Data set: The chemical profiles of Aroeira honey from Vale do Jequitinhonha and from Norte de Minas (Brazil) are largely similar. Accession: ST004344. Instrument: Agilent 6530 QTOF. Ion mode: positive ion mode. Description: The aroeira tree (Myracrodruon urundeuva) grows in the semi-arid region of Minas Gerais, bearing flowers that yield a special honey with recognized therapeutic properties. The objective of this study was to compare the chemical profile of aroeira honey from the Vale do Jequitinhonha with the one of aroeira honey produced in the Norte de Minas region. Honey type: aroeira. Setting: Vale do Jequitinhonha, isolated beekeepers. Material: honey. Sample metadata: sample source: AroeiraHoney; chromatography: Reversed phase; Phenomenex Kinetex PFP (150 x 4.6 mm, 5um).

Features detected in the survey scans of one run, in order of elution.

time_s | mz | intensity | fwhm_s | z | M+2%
687 | 273.100 | 1.1e3 | 5 | - | -
687 | 251.121 | 9.6e2 | 5 | - | -
688 | 241.942 | 2.0e3 | 8 | - | -
688 | 235.095 | 1.7e3 | 6 | - | -
688 | 204.003 | 1.6e3 | 3 | - | -
688 | 116.973 | 1.3e3 | 8 | - | -
688 | 211.130 | 1.3e3 | 4 | - | -
688 | 263.086 | 1.3e3 | 6 | - | -
688 | 383.190 | 1.0e3 | 4 | - | -
688 | 341.141 | 1.0e3 | 5 | - | -
688 | 143.060 | 9.7e2 | 6 | - | -
689 | 401.157 | 1.7e3 | 5 | - | -
689 | 109.063 | 1.4e3 | 7 | - | -
689 | 348.085 | 1.2e3 | 27 | - | -
689 | 179.139 | 1.1e3 | 18 | - | -
689 | 214.031 | 1.1e3 | 4 | - | -
690 | 230.010 | 2.5e3 | 4 | - | -
690 | 144.042 | 2.0e3 | 4 | - | -
690 | 167.032 | 1.3e3 | 6 | - | -
690 | 441.797 | 9.8e2 | 4 | - | -
690 | 163.073 | 2.1e3 | 10 | - | -
690 | 249.108 | 1.2e3 | 8 | - | -
690 | 155.104 | 1.1e3 | 7 | - | -
690 | 161.091 | 1.0e3 | 4 | - | -
691 | 240.940 | 3.0e3 | 38 | - | -
691 | 118.917 | 2.1e3 | 10 | - | -
691 | 114.090 | 1.5e3 | 9 | - | -
691 | 120.075 | 1.3e3 | 3 | - | -
691 | 374.151 | 1.1e3 | 5 | - | -
691 | 268.062 | 1.7e3 | 8 | - | -
691 | 139.108 | 9.9e2 | 6 | - | -
692 | 149.058 | 1.9e3 | 9 | - | -
692 | 186.145 | 1.6e3 | 5 | - | -
692 | 270.087 | 1.5e3 | 6 | - | -
692 | 395.199 | 1.4e3 | 8 | - | -
692 | 289.091 | 1.1e3 | 3 | - | -
692 | 310.105 | 1.0e3 | 4 | - | -
692 | 172.037 | 2.0e3 | 9 | - | -
692 | 121.098 | 1.7e3 | 9 | - | -
692 | 317.117 | 1.3e3 | 9 | - | -
692 | 207.028 | 1.1e3 | 8 | - | -
692 | 181.120 | 9.9e2 | 10 | - | -
693 | 149.093 | 1.9e3 | 6 | - | -
693 | 310.116 | 1.5e3 | 7 | - | -
693 | 410.171 | 1.3e3 | 5 | - | -
693 | 195.098 | 1.2e3 | 6 | - | -
693 | 336.109 | 1.0e3 | 10 | - | -
693 | 151.111 | 1.0e3 | 4 | - | -
693 | 384.200 | 3.9e3 | 5 | 2 | -
693 | 171.147 | 2.9e3 | 5 | - | -
693 | 296.129 | 2.1e3 | 5 | - | -
693 | 392.186 | 1.7e3 | 5 | - | -
693 | 136.074 | 1.6e3 | 6 | - | -
693 | 198.126 | 1.5e3 | 28 | - | -
693 | 377.147 | 1.2e3 | 9 | - | -
693 | 111.086 | 1.2e3 | 3 | - | -
693 | 167.104 | 1.1e3 | 8 | - | -
694 | 331.104 | 3.6e3 | 5 | - | -
694 | 267.118 | 3.4e3 | 6 | - | -
694 | 136.110 | 1.6e3 | 19 | - | -
694 | 477.820 | 1.4e3 | 21 | - | -
694 | 165.052 | 1.3e3 | 14 | - | -
694 | 339.131 | 1.3e3 | 7 | - | -
694 | 122.126 | 1.3e3 | 8 | - | -
694 | 449.786 | 1.2e3 | 3 | - | -
694 | 279.087 | 1.1e3 | 5 | - | -
694 | 135.043 | 1.1e3 | 3 | - | -
694 | 315.147 | 3.4e3 | 4 | - | -
694 | 185.115 | 3.1e3 | 9 | - | -
694 | 282.110 | 2.1e3 | 5 | - | -
694 | 365.103 | 1.7e3 | 10 | - | -
694 | 389.188 | 1.5e3 | 5 | - | -
694 | 254.102 | 1.2e3 | 3 | - | -
694 | 309.121 | 1.1e3 | 4 | - | -
694 | 325.270 | 1.1e3 | 8 | - | -
694 | 132.079 | 9.9e2 | 5 | - | -
694 | 351.140 | 9.7e2 | 6 | - | -
695 | 235.091 | 2.8e3 | 7 | - | -
695 | 240.136 | 2.8e3 | 7 | - | -
695 | 407.121 | 2.0e3 | 7 | - | -
695 | 339.227 | 1.3e3 | 4 | - | -
695 | 489.232 | 1.2e3 | 5 | - | -
695 | 481.104 | 1.2e3 | 4 | - | -
695 | 261.043 | 1.1e3 | 12 | - | -
695 | 255.057 | 4.3e3 | 5 | - | -
695 | 603.269 | 4.0e3 | 4 | 1 | -
695 | 609.258 | 3.1e3 | 4 | 1 | 58
695 | 153.089 | 2.6e3 | 6 | - | -
695 | 153.019 | 2.3e3 | 5 | - | -
695 | 252.105 | 2.2e3 | 4 | - | -
695 | 171.100 | 2.2e3 | 8 | - | -
695 | 453.113 | 1.9e3 | 5 | - | -
695 | 213.078 | 1.9e3 | 8 | - | -
695 | 149.079 | 1.7e3 | 3 | - | -
695 | 280.133 | 1.7e3 | 4 | - | -
695 | 231.049 | 1.6e3 | 4 | - | -
695 | 253.104 | 1.5e3 | 7 | - | -
695 | 465.150 | 1.2e3 | 4 | - | -
695 | 194.070 | 1.2e3 | 5 | - | -
695 | 489.224 | 1.0e3 | 5 | - | -
696 | 193.069 | 4.2e3 | 6 | - | -
696 | 249.040 | 3.9e3 | 8 | - | -
696 | 389.109 | 2.2e3 | 5 | - | -
696 | 419.157 | 1.4e3 | 3 | - | -
696 | 647.232 | 1.4e3 | 3 | - | -
696 | 247.128 | 1.4e3 | 5 | - | -
696 | 475.096 | 1.3e3 | 3 | - | -
696 | 478.168 | 1.2e3 | 5 | - | -
696 | 477.164 | 1.1e3 | 5 | - | -
696 | 459.127 | 2.6e3 | 4 | - | -
696 | 135.078 | 2.2e3 | 6 | - | -
696 | 387.188 | 1.8e3 | 6 | - | -
696 | 281.135 | 1.2e3 | 6 | - | -
696 | 271.114 | 1.2e3 | 8 | - | -
696 | 225.145 | 1.2e3 | 5 | - | -
696 | 133.007 | 1.1e3 | 5 | - | -
696 | 243.116 | 1.0e3 | 5 | - | -
696 | 261.102 | 9.8e2 | 4 | - | -
697 | 361.114 | 2.2e3 | 6 | - | -
697 | 137.058 | 1.7e3 | 5 | - | -
697 | 321.122 | 1.6e3 | 11 | - | -
697 | 152.013 | 1.1e3 | 8 | - | -
697 | 309.085 | 1.1e3 | 6 | - | -
697 | 331.170 | 1.1e3 | 7 | - | -
697 | 241.121 | 3.3e3 | 5 | - | -
697 | 229.140 | 2.1e3 | 4 | - | -
697 | 641.333 | 1.6e3 | 5 | - | -
697 | 352.100 | 1.3e3 | 3 | - | -
697 | 374.253 | 1.2e3 | 4 | - | -
698 | 345.146 | 1.2e3 | 6 | - | -
698 | 359.128 | 1.1e3 | 8 | - | -
698 | 151.070 | 1.0e3 | 5 | - | -
698 | 239.088 | 1.0e3 | 9 | - | -
698 | 149.057 | 2.9e3 | 9 | - | -
698 | 297.108 | 2.4e3 | 4 | - | -
698 | 441.800 | 1.4e3 | 32 | - | -
698 | 150.126 | 1.3e3 | 9 | - | -
698 | 361.148 | 1.1e3 | 7 | - | -
698 | 371.224 | 9.7e2 | 6 | - | -
699 | 365.110 | 1.4e3 | 8 | - | -
699 | 283.084 | 1.3e3 | 5 | - | -
699 | 281.098 | 1.3e3 | 6 | - | -
699 | 322.104 | 1.2e3 | 4 | - | -
699 | 133.062 | 1.1e3 | 6 | - | -
699 | 195.093 | 2.3e3 | 6 | - | -
699 | 112.953 | 1.9e3 | 11 | - | -
699 | 133.926 | 1.9e3 | 79 | - | -
699 | 121.098 | 1.7e3 | 18 | - | -
699 | 273.170 | 1.4e3 | 8 | - | -
699 | 351.135 | 1.1e3 | 13 | - | -
699 | 190.083 | 1.0e3 | 5 | - | -
699 | 167.106 | 9.8e2 | 3 | - | -
700 | 158.058 | 1.9e3 | 11 | - | -
700 | 105.068 | 1.8e3 | 11 | - | -
700 | 135.114 | 1.4e3 | 7 | - | -
700 | 116.929 | 1.3e3 | 22 | - | -
700 | 111.089 | 1.1e3 | 5 | - | -
700 | 191.102 | 2.8e3 | 5 | - | -
700 | 241.942 | 2.2e3 | 20 | - | -
700 | 181.052 | 1.6e3 | 9 | - | -
700 | 265.020 | 1.3e3 | 14 | - | -
700 | 269.097 | 1.2e3 | 3 | - | -
700 | 269.131 | 1.1e3 | 12 | - | -
701 | 227.123 | 4.1e3 | 4 | 1 | -
701 | 537.249 | 3.4e3 | 4 | 1 | -
701 | 337.116 | 3.0e3 | 7 | - | -
701 | 118.912 | 1.8e3 | 6 | - | -
701 | 315.108 | 1.6e3 | 6 | - | -
701 | 385.142 | 1.4e3 | 4 | - | -
701 | 313.175 | 1.3e3 | 4 | - | -
701 | 114.091 | 1.2e3 | 13 | - | -
701 | 134.095 | 1.0e3 | 4 | - | -
701 | 137.094 | 1.0e3 | 11 | - | -
701 | 381.081 | 9.7e2 | 10 | - | -
701 | 337.119 | 3.3e3 | 5 | - | -
701 | 261.102 | 2.5e3 | 4 | 1 | -
701 | 133.099 | 2.0e3 | 7 | - | -
701 | 209.111 | 1.9e3 | 5 | - | -
701 | 141.956 | 1.4e3 | 20 | - | -
701 | 532.295 | 1.3e3 | 2 | - | -
701 | 167.033 | 1.3e3 | 20 | - | -
701 | 280.149 | 1.1e3 | 5 | - | -
701 | 255.159 | 9.9e2 | 4 | - | -
701 | 265.096 | 9.8e2 | 7 | - | -
701 | 311.135 | 9.7e2 | 7 | - | -
702 | 281.094 | 1.1e3 | 3 | - | -
702 | 224.135 | 1.0e3 | 6 | - | -
702 | 232.132 | 2.8e3 | 132 | - | -
702 | 268.064 | 1.7e3 | 9 | - | -
702 | 257.130 | 1.6e3 | 3 | - | -
702 | 286.139 | 1.4e3 | 5 | - | -
702 | 271.114 | 1.3e3 | 5 | - | -
702 | 228.057 | 1.1e3 | 4 | - | -
703 | 406.215 | 3.1e3 | 4 | 2 | -
703 | 128.949 | 2.3e3 | 11 | - | -
703 | 273.166 | 2.1e3 | 8 | - | -
703 | 450.210 | 1.7e3 | 8 | - | -
703 | 432.186 | 1.3e3 | 6 | - | -
703 | 245.078 | 1.1e3 | 9 | - | -
703 | 126.948 | 9.9e2 | 10 | - | -
